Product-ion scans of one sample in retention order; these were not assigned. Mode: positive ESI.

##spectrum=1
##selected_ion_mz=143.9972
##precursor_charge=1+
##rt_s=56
mass/charge	RelativeIntensity
56.9653	3
72.0811	5
79.0181	5
84.9599	100
97.0078	5
98.0602	4
100.1122	20
102.9704	17
114.1155	17
120.0239	16
120.9811	6
122.0196	27

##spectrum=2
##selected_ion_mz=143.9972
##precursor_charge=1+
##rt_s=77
mass/charge	RelativeIntensity
56.9653	4
79.0181	5
84.9598	100
88.0231	3
97.0077	5
98.0602	3
100.1122	20
102.0131	4
102.9704	18
114.1154	14
120.0238	16
120.9810	6
122.0195	28

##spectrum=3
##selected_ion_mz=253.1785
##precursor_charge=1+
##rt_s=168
mass/charge	RelativeIntensity
69.0703	10
71.0496	8
80.9480	9
81.0702	8
87.0442	23
91.0543	8
93.0701	12
95.0856	9
97.0651	15
107.0856	15
109.1014	15
111.0444	12
111.0806	11
113.0598	8
121.1018	9
123.0807	19
125.0965	9
137.0968	13
151.1121	9
159.1168	12
237.1125	12
253.1777	100

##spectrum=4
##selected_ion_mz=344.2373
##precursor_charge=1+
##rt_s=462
mass/charge	RelativeIntensity
89.0598	7
133.0859	4
178.0786	4
260.2654	4
313.2688	4
316.2057	6
344.2372	100

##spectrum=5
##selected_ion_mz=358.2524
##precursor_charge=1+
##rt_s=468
mass/charge	RelativeIntensity
69.0702	6
71.0857	6
89.0594	6
97.8892	5
109.0653	5
113.0602	6
153.0191	6
163.0759	7
193.0456	6
224.8169	6
358.2533	100

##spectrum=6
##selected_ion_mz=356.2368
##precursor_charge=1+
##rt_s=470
mass/charge	RelativeIntensity
57.0704	8
83.0856	8
91.8881	9
91.8905	10
96.0940	6
123.1168	8
129.1531	6
132.9924	9
134.0089	7
183.1391	8
221.1942	8
254.8336	7
356.2371	100

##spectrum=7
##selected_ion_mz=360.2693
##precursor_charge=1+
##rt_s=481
mass/charge	RelativeIntensity
50.9794	6
97.0650	7
100.9581	7
109.1014	7
118.9106	7
170.9287	7
288.0585	8
360.2684	100

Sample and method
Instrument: Q Exactive
Run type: blank
Study: Mono-Colonized GF Reporter Mice
Keywords: Germ-free, Mouse
